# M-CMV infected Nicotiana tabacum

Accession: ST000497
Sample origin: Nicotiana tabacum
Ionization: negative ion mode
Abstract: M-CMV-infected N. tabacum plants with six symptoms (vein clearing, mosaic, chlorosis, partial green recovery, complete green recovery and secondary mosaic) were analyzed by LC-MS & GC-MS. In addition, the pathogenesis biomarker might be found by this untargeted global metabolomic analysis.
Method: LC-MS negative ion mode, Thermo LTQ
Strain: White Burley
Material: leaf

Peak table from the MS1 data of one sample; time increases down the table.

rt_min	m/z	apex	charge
1.07	419.2	7.1e2	-
1.08	343.2	5.3e3	-
1.08	148.1	5.1e3	-
1.08	405.0	3.6e3	-
1.08	268.2	1.9e3	-
1.08	245.0	1.8e3	-
1.08	368.6	1.3e3	-
1.08	267.0	1.3e3	-
1.08	206.1	1.1e3	-
1.08	308.0	9.8e2	-
1.09	202.0	1.6e3	-
1.09	326.6	1.3e3	-
1.10	226.3	8.9e2	-
1.11	279.1	5.4e3	1
1.11	373.1	3.1e3	1
1.11	297.2	2.5e3	1
1.11	278.5	2.3e3	-
1.11	251.2	6.9e2	-
1.13	246.9	3.0e3	-
1.14	217.1	1.2e3	-
1.14	503.3	1.1e3	1
1.15	98.3	5.9e3	-
1.15	259.1	1.3e3	-
1.15	196.3	6.7e2	-
1.16	257.2	1.4e3	-
1.16	267.1	3.5e3	-
1.16	330.1	2.8e3	-
1.16	404.3	1.3e3	-
1.17	278.8	4.1e3	-
1.17	216.1	3.1e3	-
1.17	313.0	1.4e3	-
1.17	296.5	1.2e3	-
1.17	437.4	7.4e2	-
1.17	314.9	6.7e2	-
1.18	203.1	5.7e3	-
1.18	281.0	3.2e3	-
1.18	172.1	2.8e3	-
1.18	437.0	2.2e3	-
1.18	494.7	1.9e3	-
1.18	294.9	1.6e3	-
1.18	303.0	1.5e3	-
1.18	258.0	1.3e3	-
1.18	331.0	1.3e3	-
1.18	465.2	9.2e2	-
1.18	467.2	9.2e2	1
1.18	240.0	9.0e2	-
1.18	273.9	8.5e2	-
1.18	346.2	6.8e2	-
1.19	329.4	2.4e3	-
1.20	225.9	4.1e3	-
1.20	229.9	1.9e3	-
1.20	285.9	1.2e3	-
1.20	377.0	8.9e2	-
1.20	236.1	1.1e3	-
1.20	285.3	9.1e2	-
1.22	86.5	2.3e3	-
1.22	327.0	1.4e3	-
1.22	260.2	9.7e2	-
1.22	279.8	9.2e2	-
1.23	319.9	8.6e2	-
1.25	610.2	1.1e3	1
1.25	282.2	9.4e2	-
1.25	303.9	8.8e2	-
1.25	341.9	7.6e2	-
1.26	239.0	1.2e3	-
1.26	380.1	1.1e3	-
1.27	503.1	1.6e3	-
1.27	396.8	1.0e3	-
1.27	314.1	7.6e2	-
1.28	373.2	1.4e3	-
1.28	327.5	8.9e2	-
1.28	301.2	6.9e2	-
1.29	319.3	1.0e3	-
1.29	349.1	7.2e2	-
1.29	467.1	8.6e2	1
1.29	458.7	7.7e2	-
1.29	350.1	6.7e2	-
1.30	208.1	6.2e3	-
1.30	217.0	2.9e3	-
1.30	278.5	1.3e3	-
1.30	216.3	7.2e2	-
1.31	254.5	2.7e3	-
1.31	170.0	2.5e3	-
1.33	353.1	1.7e3	1
1.33	341.1	8.2e2	-
1.34	361.2	4.5e3	1
1.34	611.1	1.4e3	-
1.34	305.1	1.2e3	-
1.34	142.2	2.0e3	-
1.34	270.2	7.7e2	-
1.34	358.3	7.5e2	-
1.35	311.1	2.1e3	1
1.35	321.9	1.8e3	-
1.35	160.2	1.6e3	-
1.35	662.0	1.0e3	-
1.36	291.2	1.9e3	1
1.36	470.3	6.9e2	-
1.36	405.1	6.7e2	-
1.37	343.0	4.4e3	-
1.37	558.9	3.5e3	1
